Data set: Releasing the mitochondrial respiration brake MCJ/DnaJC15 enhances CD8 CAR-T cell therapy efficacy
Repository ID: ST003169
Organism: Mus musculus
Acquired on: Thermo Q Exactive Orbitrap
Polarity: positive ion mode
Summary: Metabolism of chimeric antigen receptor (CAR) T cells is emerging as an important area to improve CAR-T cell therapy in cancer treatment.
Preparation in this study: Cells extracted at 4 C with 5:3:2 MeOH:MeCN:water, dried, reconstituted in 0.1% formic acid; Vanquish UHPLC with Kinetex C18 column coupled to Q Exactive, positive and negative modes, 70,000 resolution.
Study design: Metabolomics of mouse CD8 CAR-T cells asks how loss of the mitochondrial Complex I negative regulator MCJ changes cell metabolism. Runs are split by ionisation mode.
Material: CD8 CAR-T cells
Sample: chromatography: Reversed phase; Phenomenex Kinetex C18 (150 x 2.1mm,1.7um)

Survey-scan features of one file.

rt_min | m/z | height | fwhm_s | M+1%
1.92 | 211.095 | 9.8e4 | 2 | -
1.92 | 354.285 | 9.2e4 | 3 | -
1.92 | 323.206 | 7.2e4 | 2 | -
1.92 | 284.911 | 6.1e4 | 4 | -
1.93 | 325.249 | 1.3e6 | 2 | 32
1.93 | 347.231 | 1.2e6 | 2 | 20
1.93 | 109.101 | 7.1e5 | 2 | -
1.93 | 127.112 | 3.4e5 | 3 | -
1.93 | 114.074 | 3.3e5 | 8 | -
1.93 | 145.122 | 1.2e5 | 3 | -
1.93 | 370.306 | 1.2e5 | 1 | -
1.93 | 107.071 | 1.0e5 | 3 | -
1.93 | 132.035 | 9.6e4 | 9 | -
1.93 | 302.196 | 9.0e4 | 5 | -
1.93 | 165.091 | 8.7e4 | 4 | -
1.93 | 384.259 | 8.3e4 | 3 | -
1.93 | 387.855 | 8.3e4 | 5 | 74
1.93 | 152.995 | 6.9e4 | 10 | -
1.93 | 174.149 | 5.9e4 | 1 | -
1.93 | 155.993 | 5.2e4 | 8 | -
1.93 | 133.530 | 5.0e4 | 7 | -
1.93 | 212.165 | 6.6e5 | 3 | -
1.93 | 163.133 | 6.3e5 | 3 | 9
1.93 | 185.115 | 5.5e5 | 3 | 8
1.93 | 230.175 | 5.2e5 | 2 | 12
1.93 | 345.227 | 2.9e5 | 4 | -
1.93 | 252.157 | 2.4e5 | 2 | -
1.93 | 239.089 | 1.5e5 | 2 | -
1.93 | 157.122 | 1.2e5 | 6 | -
1.93 | 392.527 | 1.0e5 | 6 | 67
1.93 | 252.181 | 8.5e4 | 2 | -
1.93 | 159.117 | 6.9e4 | 2 | -
1.93 | 383.204 | 6.4e4 | 9 | -
1.93 | 422.239 | 5.0e4 | 2 | -
1.93 | 257.136 | 5.4e5 | 3 | -
1.93 | 367.209 | 5.4e5 | 3 | 19
1.93 | 235.154 | 3.6e5 | 3 | -
1.93 | 177.127 | 2.1e5 | 3 | -
1.93 | 167.107 | 1.5e5 | 6 | -
1.93 | 224.186 | 1.3e5 | 3 | -
1.93 | 280.212 | 7.6e4 | 2 | -
1.93 | 588.287 | 6.9e4 | 4 | -
1.93 | 453.276 | 5.7e4 | 3 | -
1.94 | 207.159 | 6.9e5 | 3 | 13
1.94 | 327.217 | 3.1e5 | 3 | -
1.94 | 229.141 | 2.8e5 | 4 | -
1.94 | 242.175 | 2.1e5 | 3 | -
1.94 | 257.222 | 1.4e5 | 2 | -
1.94 | 185.117 | 9.3e4 | 4 | -
1.94 | 371.240 | 8.8e4 | 4 | -
1.94 | 252.217 | 7.5e4 | 3 | -
1.94 | 349.259 | 1.6e5 | 3 | -
1.94 | 329.194 | 1.2e5 | 3 | -
1.94 | 401.217 | 1.0e5 | 4 | -
1.94 | 228.121 | 9.7e4 | 2 | -
1.94 | 286.165 | 5.3e4 | 2 | -
1.95 | 149.060 | 6.2e5 | 3 | -
1.95 | 173.081 | 2.0e5 | 3 | -
1.95 | 289.165 | 1.3e5 | 2 | -
1.95 | 206.139 | 9.0e4 | 3 | -
1.95 | 113.023 | 8.2e4 | 2 | -
1.95 | 380.256 | 6.7e4 | 8 | -
1.95 | 193.122 | 6.5e4 | 11 | -
1.95 | 183.078 | 5.2e5 | 3 | -
1.95 | 211.097 | 3.0e5 | 2 | -
1.95 | 362.326 | 1.8e5 | 3 | -
1.95 | 341.196 | 1.2e5 | 3 | -
1.95 | 441.210 | 1.1e5 | 3 | -
1.95 | 510.137 | 1.0e5 | 3 | -
1.95 | 225.149 | 8.4e4 | 12 | -
1.95 | 602.344 | 4.9e4 | 3 | -
1.96 | 216.196 | 3.2e5 | 3 | 38
1.96 | 406.353 | 2.1e5 | 3 | -
1.96 | 466.317 | 1.3e5 | 2 | -
1.96 | 311.146 | 1.3e5 | 3 | -
1.96 | 487.245 | 1.2e5 | 7 | -
1.96 | 269.100 | 1.0e5 | 2 | -
1.96 | 494.405 | 8.3e4 | 3 | -
1.96 | 269.139 | 7.5e4 | 9 | -
1.96 | 139.112 | 7.3e4 | 5 | -
1.96 | 271.154 | 7.1e4 | 3 | -
1.96 | 538.432 | 7.1e4 | 1 | -
1.96 | 223.133 | 6.3e4 | 7 | -
1.96 | 143.107 | 5.3e4 | 4 | -
1.96 | 357.088 | 8.7e5 | 2 | 17
1.96 | 215.530 | 2.4e5 | 1 | -
1.96 | 236.043 | 2.3e5 | 1 | -
1.96 | 101.060 | 2.0e5 | 5 | -
1.96 | 544.260 | 1.4e5 | 7 | -
1.96 | 179.107 | 1.3e5 | 4 | -
1.96 | 450.379 | 1.2e5 | 3 | -
1.96 | 420.259 | 1.2e5 | 4 | -
1.96 | 129.128 | 1.1e5 | 3 | -
1.96 | 250.165 | 9.4e4 | 3 | -
1.96 | 264.144 | 9.4e4 | 3 | -
1.96 | 352.132 | 8.9e4 | 2 | -
1.96 | 464.286 | 8.6e4 | 3 | -
1.96 | 253.144 | 7.9e4 | 8 | -
1.96 | 330.163 | 4.8e4 | 2 | -
1.97 | 415.233 | 2.1e5 | 4 | -
1.97 | 455.225 | 1.9e5 | 2 | -
1.97 | 200.165 | 1.8e5 | 3 | -
1.97 | 365.316 | 1.4e5 | 1 | -
1.97 | 99.014 | 1.3e5 | 2 | -
1.97 | 324.238 | 1.2e5 | 4 | -
1.97 | 318.279 | 8.4e4 | 6 | -
1.97 | 279.180 | 5.2e5 | 3 | 17
1.97 | 301.162 | 3.6e5 | 3 | -
1.97 | 296.207 | 2.6e5 | 3 | -
1.97 | 198.185 | 2.3e5 | 3 | -
1.97 | 450.270 | 1.8e5 | 4 | -
1.97 | 389.251 | 1.6e5 | 3 | -
1.97 | 376.233 | 9.9e4 | 4 | -
1.97 | 289.249 | 8.5e4 | 1 | -
1.97 | 479.229 | 8.2e4 | 7 | 63
1.97 | 670.392 | 7.6e4 | 11 | -
1.97 | 318.191 | 7.6e4 | 3 | -
1.97 | 433.243 | 7.0e4 | 2 | -
1.97 | 197.117 | 6.7e4 | 11 | -
1.97 | 241.144 | 6.7e4 | 11 | -
1.97 | 442.301 | 6.7e4 | 2 | -
1.97 | 297.170 | 6.3e4 | 4 | -
1.97 | 486.738 | 6.2e4 | 2 | -
1.98 | 405.285 | 4.3e5 | 3 | 26
1.98 | 384.296 | 3.7e5 | 3 | -
1.98 | 152.016 | 3.1e5 | 2 | -
1.98 | 367.269 | 2.2e5 | 3 | -
1.98 | 180.175 | 1.1e5 | 2 | -
1.98 | 242.284 | 9.2e4 | 5 | -
1.98 | 480.237 | 8.9e4 | 7 | -
1.98 | 245.175 | 8.9e4 | 1 | -
1.98 | 326.178 | 8.9e4 | 4 | -
1.98 | 544.762 | 8.7e4 | 6 | -
1.98 | 436.254 | 8.4e4 | 4 | -
1.98 | 500.252 | 7.6e4 | 5 | -
1.98 | 123.081 | 6.3e4 | 14 | -
1.98 | 487.746 | 6.1e4 | 4 | -
1.98 | 161.096 | 5.4e4 | 3 | -
1.98 | 387.274 | 4.7e5 | 3 | 29
1.98 | 422.311 | 3.1e5 | 3 | -
1.98 | 581.365 | 1.9e5 | 13 | -
1.98 | 318.300 | 1.3e5 | 4 | -
1.98 | 478.293 | 1.0e5 | 7 | -
1.98 | 181.122 | 9.9e4 | 10 | -
1.98 | 521.258 | 9.2e4 | 2 | -
1.98 | 682.392 | 8.6e4 | 10 | -
1.98 | 135.081 | 8.6e4 | 3 | -
1.98 | 325.162 | 8.3e4 | 2 | -
1.98 | 424.741 | 8.3e4 | 12 | -
1.98 | 566.322 | 7.4e4 | 2 | -
1.98 | 183.138 | 7.2e4 | 9 | -
1.98 | 301.285 | 4.9e5 | 3 | 21
1.98 | 595.380 | 3.0e5 | 14 | -
1.98 | 672.422 | 1.4e5 | 10 | -
1.98 | 112.520 | 1.4e5 | 2 | -
1.98 | 486.237 | 1.3e5 | 7 | -
1.98 | 213.112 | 1.2e5 | 2 | -
1.98 | 644.391 | 1.1e5 | 10 | -
1.98 | 220.133 | 1.1e5 | 3 | -
1.98 | 684.408 | 1.1e5 | 11 | -
1.98 | 616.359 | 1.0e5 | 10 | -
1.98 | 290.269 | 9.3e4 | 3 | -
1.98 | 468.309 | 7.8e4 | 7 | -
1.98 | 324.086 | 7.0e4 | 8 | -
1.98 | 207.138 | 6.7e4 | 5 | -
1.98 | 795.536 | 6.2e4 | 4 | -
1.98 | 235.169 | 5.5e4 | 2 | -
1.99 | 526.293 | 3.6e5 | 6 | 35
1.99 | 303.180 | 9.8e4 | 3 | -
1.99 | 332.207 | 9.0e4 | 4 | -
1.99 | 653.386 | 8.9e4 | 11 | -
1.99 | 324.202 | 8.0e4 | 3 | -
1.99 | 626.367 | 7.1e4 | 8 | -
1.99 | 295.151 | 6.5e4 | 3 | -
1.99 | 293.196 | 9.9e5 | 3 | 12
1.99 | 315.178 | 5.0e5 | 4 | -
1.99 | 472.239 | 1.5e5 | 6 | 53
1.99 | 514.250 | 7.2e4 | 6 | -
1.99 | 465.231 | 7.1e4 | 4 | -
1.99 | 186.222 | 6.2e4 | 1 | -
2.00 | 310.222 | 3.4e5 | 3 | -
2.00 | 508.312 | 1.0e5 | 2 | -
2.00 | 199.133 | 8.3e4 | 6 | -
2.00 | 316.212 | 7.3e4 | 3 | -
2.00 | 326.233 | 6.5e4 | 2 | -
2.00 | 809.587 | 6.5e4 | 3 | -
2.00 | 423.289 | 2.1e5 | 2 | -
2.00 | 272.258 | 1.4e5 | 3 | -
2.00 | 341.172 | 1.1e5 | 3 | -
2.00 | 285.290 | 8.5e4 | 2 | -
2.00 | 285.170 | 7.6e4 | 4 | -
2.00 | 227.201 | 7.1e4 | 2 | -
2.00 | 803.540 | 6.7e4 | 12 | -
2.01 | 288.253 | 7.4e5 | 3 | -
2.01 | 237.149 | 1.0e5 | 6 | -
2.01 | 564.366 | 7.9e4 | 14 | -
2.01 | 243.123 | 1.5e5 | 3 | -
2.01 | 634.372 | 9.8e4 | 13 | -
2.01 | 686.439 | 6.8e4 | 10 | -
2.02 | 209.117 | 5.7e5 | 3 | 14
2.02 | 255.123 | 4.6e5 | 3 | -
2.02 | 277.105 | 2.2e5 | 3 | -
2.02 | 606.377 | 1.4e5 | 14 | -
2.02 | 454.293 | 1.4e5 | 6 | -
2.02 | 662.403 | 1.4e5 | 12 | -
2.02 | 609.396 | 1.1e5 | 12 | -
2.02 | 213.076 | 1.1e5 | 3 | -
2.02 | 184.073 | 8.0e4 | 6 | -
2.02 | 596.382 | 7.4e4 | 10 | -
2.02 | 637.428 | 7.4e4 | 4 | -
2.02 | 690.398 | 7.2e4 | 10 | -
2.02 | 694.430 | 6.2e4 | 3 | -
2.02 | 316.285 | 5.6e4 | 2 | -
2.02 | 214.180 | 4.1e5 | 4 | -
2.02 | 223.988 | 3.8e5 | 36 | -
2.02 | 244.264 | 3.5e5 | 4 | -
2.02 | 442.338 | 1.7e5 | 4 | -
2.02 | 286.958 | 1.6e5 | 2 | -
2.02 | 496.340 | 1.4e5 | 11 | -
2.02 | 722.424 | 1.4e5 | 10 | 42
2.02 | 209.154 | 1.4e5 | 4 | -
2.02 | 284.961 | 1.3e5 | 2 | -
2.02 | 274.105 | 1.2e5 | 13 | -
2.02 | 313.162 | 1.1e5 | 3 | -
2.02 | 320.295 | 1.1e5 | 4 | -
2.02 | 724.404 | 1.0e5 | 11 | -
2.02 | 718.466 | 1.0e5 | 11 | -
2.02 | 267.159 | 1.0e5 | 10 | -
2.02 | 258.206 | 9.8e4 | 3 | -
2.02 | 251.164 | 8.3e4 | 16 | -
2.02 | 197.154 | 8.1e4 | 11 | -
2.02 | 153.127 | 7.5e4 | 8 | -
2.02 | 311.221 | 6.9e4 | 5 | -
2.02 | 706.467 | 6.8e4 | 6 | -
2.02 | 655.402 | 6.6e4 | 8 | -
2.02 | 422.743 | 6.6e4 | 2 | -
2.02 | 592.398 | 6.5e4 | 1 | -
2.02 | 236.162 | 6.0e4 | 1 | -
2.02 | 239.106 | 5.8e4 | 2 | -
2.02 | 649.391 | 5.5e4 | 5 | -
2.02 | 522.356 | 4.9e4 | 4 | -
2.02 | 317.196 | 4.2e5 | 3 | 22
2.02 | 365.277 | 4.0e5 | 2 | -
2.02 | 299.186 | 2.7e5 | 3 | -
2.02 | 339.178 | 2.3e5 | 3 | -
2.02 | 676.456 | 2.3e5 | 13 | -
2.02 | 130.522 | 2.2e5 | 20 | -
2.02 | 308.207 | 2.2e5 | 3 | -
2.02 | 240.232 | 2.1e5 | 3 | -
2.02 | 227.164 | 1.7e5 | 4 | -
2.02 | 359.204 | 1.2e5 | 3 | -
2.02 | 84.081 | 1.1e5 | 20 | -
2.02 | 337.222 | 1.0e5 | 3 | -
2.02 | 239.164 | 8.9e4 | 13 | -
2.02 | 395.243 | 6.9e4 | 3 | -
2.02 | 159.969 | 6.2e4 | 2 | -
2.03 | 200.237 | 2.7e5 | 4 | -
2.03 | 354.249 | 2.5e5 | 4 | -
2.03 | 186.131 | 2.1e5 | 9 | -
2.03 | 302.100 | 1.1e5 | 6 | -
2.03 | 334.222 | 1.0e5 | 2 | -
2.03 | 99.014 | 1.0e5 | 6 | -
2.03 | 836.543 | 1.0e5 | 14 | -
2.03 | 857.572 | 9.3e4 | 11 | -
2.03 | 583.255 | 9.0e4 | 2 | -
2.03 | 624.414 | 8.8e4 | 12 | -
2.03 | 664.420 | 7.5e4 | 13 | -
2.03 | 283.263 | 6.4e4 | 4 | -
2.03 | 281.248 | 5.6e4 | 3 | -
2.03 | 862.543 | 5.5e4 | 2 | -
2.03 | 398.340 | 5.3e4 | 2 | -
2.03 | 714.434 | 4.9e4 | 2 | -
2.03 | 221.154 | 4.9e4 | 2 | -
2.03 | 353.230 | 1.2e6 | 2 | 16
2.03 | 295.227 | 1.1e6 | 3 | 19
2.03 | 288.290 | 3.4e5 | 3 | 22
2.03 | 608.393 | 3.2e5 | 14 | -
2.03 | 704.450 | 2.0e5 | 11 | 40
2.03 | 636.424 | 1.7e5 | 11 | -
2.03 | 256.264 | 1.1e5 | 11 | -
2.03 | 678.435 | 1.0e5 | 14 | -
2.03 | 152.995 | 7.2e4 | 2 | -
2.03 | 608.357 | 6.6e4 | 5 | -
2.04 | 299.110 | 1.3e6 | 3 | 13
2.04 | 313.237 | 6.4e5 | 3 | 17
2.04 | 568.340 | 6.2e5 | 10 | 35
2.04 | 322.186 | 4.9e5 | 3 | -
2.04 | 203.091 | 3.9e5 | 3 | -
2.04 | 294.155 | 3.1e5 | 3 | -
2.04 | 157.050 | 3.0e5 | 3 | -
2.04 | 662.440 | 1.9e5 | 12 | 33
2.04 | 195.138 | 1.5e5 | 4 | -
2.04 | 828.537 | 1.2e5 | 8 | -
2.04 | 638.404 | 1.2e5 | 12 | -
2.04 | 728.450 | 1.2e5 | 11 | -
2.04 | 213.600 | 1.1e5 | 4 | -
2.04 | 281.175 | 9.8e4 | 6 | -
2.04 | 451.230 | 8.6e4 | 3 | -
2.04 | 280.263 | 8.1e4 | 8 | -
2.04 | 443.233 | 7.5e4 | 2 | -
2.04 | 446.276 | 7.4e4 | 3 | -
2.04 | 874.580 | 6.8e4 | 9 | -
2.04 | 740.434 | 6.8e4 | 3 | -
2.04 | 245.267 | 5.6e4 | 2 | -
2.04 | 650.440 | 1.2e6 | 13 | -
2.04 | 622.408 | 1.1e6 | 12 | 35
2.04 | 594.377 | 1.0e6 | 13 | -
2.04 | 620.393 | 3.1e5 | 12 | 39
2.04 | 688.419 | 2.6e5 | 11 | -
2.04 | 676.419 | 1.9e5 | 12 | -
2.04 | 650.404 | 1.8e5 | 14 | -
2.04 | 429.248 | 1.7e5 | 2 | -
2.04 | 648.388 | 1.6e5 | 10 | -
2.04 | 678.472 | 1.3e5 | 10 | -
2.04 | 708.409 | 1.2e5 | 11 | -
2.04 | 934.529 | 1.1e5 | 10 | -
2.04 | 677.459 | 1.1e5 | 14 | -
2.04 | 606.413 | 1.0e5 | 14 | -
2.04 | 710.386 | 9.3e4 | 10 | -
2.04 | 810.528 | 8.1e4 | 11 | -
2.04 | 312.326 | 7.3e4 | 5 | -
2.04 | 664.383 | 7.2e4 | 11 | -
2.04 | 598.373 | 6.9e4 | 15 | -
2.04 | 756.481 | 6.4e4 | 2 | -
2.04 | 918.534 | 5.9e4 | 5 | -
2.04 | 566.322 | 5.8e4 | 2 | -
2.04 | 720.409 | 5.6e4 | 9 | -
2.04 | 200.972 | 5.5e4 | 4 | -
2.05 | 759.573 | 1.3e6 | 16 | -
2.05 | 830.573 | 8.1e5 | 14 | 56
2.05 | 580.361 | 5.5e5 | 15 | -
2.05 | 791.563 | 5.0e5 | 13 | -
2.05 | 734.571 | 4.4e5 | 14 | 49
2.05 | 368.264 | 4.3e5 | 3 | 16
2.05 | 742.539 | 4.1e5 | 21 | -
2.05 | 840.574 | 3.8e5 | 12 | -
2.05 | 749.532 | 3.7e5 | 13 | -
2.05 | 674.440 | 2.4e5 | 11 | 42
2.05 | 834.585 | 2.3e5 | 14 | -
2.05 | 838.560 | 2.3e5 | 14 | 54
2.05 | 634.408 | 2.1e5 | 10 | -
2.05 | 823.570 | 1.3e5 | 11 | -
2.05 | 90.955 | 1.2e5 | 12 | -
2.05 | 351.238 | 1.2e5 | 3 | -
2.05 | 640.382 | 1.1e5 | 11 | -
2.05 | 247.133 | 1.1e5 | 6 | -
2.05 | 652.446 | 9.9e4 | 13 | -
2.05 | 436.759 | 9.3e4 | 17 | -
2.05 | 600.305 | 8.2e4 | 4 | -
2.05 | 253.180 | 7.9e4 | 7 | -
2.05 | 844.533 | 7.8e4 | 2 | -
2.05 | 858.586 | 7.5e4 | 14 | -
2.05 | 233.117 | 7.3e4 | 2 | -
2.05 | 638.367 | 6.3e4 | 4 | -
2.05 | 764.523 | 6.0e4 | 4 | -
2.05 | 710.424 | 6.0e4 | 3 | -
2.05 | 842.591 | 9.5e5 | 14 | 54
2.05 | 343.787 | 2.3e5 | 10 | -
2.05 | 652.383 | 2.3e5 | 11 | -
2.05 | 812.543 | 2.0e5 | 11 | 50
2.05 | 827.600 | 1.9e5 | 15 | -
2.05 | 648.424 | 1.8e5 | 13 | 39
2.05 | 654.399 | 1.7e5 | 8 | -
2.05 | 373.220 | 1.7e5 | 4 | -
2.05 | 494.324 | 1.5e5 | 8 | -
2.05 | 357.301 | 9.8e4 | 12 | -
2.05 | 314.342 | 9.6e4 | 7 | -
2.05 | 243.159 | 9.3e4 | 4 | -
2.05 | 740.523 | 9.3e4 | 11 | -
2.05 | 225.196 | 8.2e4 | 3 | -
2.05 | 866.592 | 7.5e4 | 10 | -
2.05 | 344.243 | 6.2e4 | 3 | -
2.05 | 916.518 | 6.2e4 | 3 | -
2.06 | 798.565 | 9.6e5 | 14 | 49
2.06 | 774.565 | 8.5e5 | 14 | -
2.06 | 754.539 | 7.2e5 | 15 | 47
2.06 | 149.023 | 6.9e5 | 3 | -
2.06 | 796.549 | 6.2e5 | 13 | -
2.06 | 794.561 | 5.9e5 | 21 | -
2.06 | 716.523 | 5.2e5 | 20 | 43
2.06 | 773.553 | 5.1e5 | 14 | -
2.06 | 223.097 | 3.8e5 | 3 | -
2.06 | 545.344 | 3.7e5 | 13 | -
2.06 | 815.563 | 2.9e5 | 13 | -
2.06 | 817.579 | 2.8e5 | 14 | -
2.06 | 731.607 | 2.4e5 | 12 | -
2.06 | 801.585 | 2.3e5 | 13 | -
2.06 | 744.556 | 1.6e5 | 20 | -
2.06 | 856.568 | 1.6e5 | 10 | -
2.06 | 690.435 | 1.5e5 | 10 | -
2.06 | 820.550 | 1.5e5 | 13 | -
2.06 | 674.403 | 1.4e5 | 11 | -
2.06 | 794.532 | 1.3e5 | 12 | -
2.06 | 712.528 | 1.2e5 | 11 | -
2.06 | 846.547 | 1.2e5 | 11 | -
2.06 | 280.175 | 1.1e5 | 2 | -
2.06 | 700.455 | 8.7e4 | 14 | -
2.06 | 269.175 | 8.6e4 | 12 | -
2.06 | 746.571 | 8.4e4 | 12 | -
2.06 | 620.365 | 8.1e4 | 2 | -
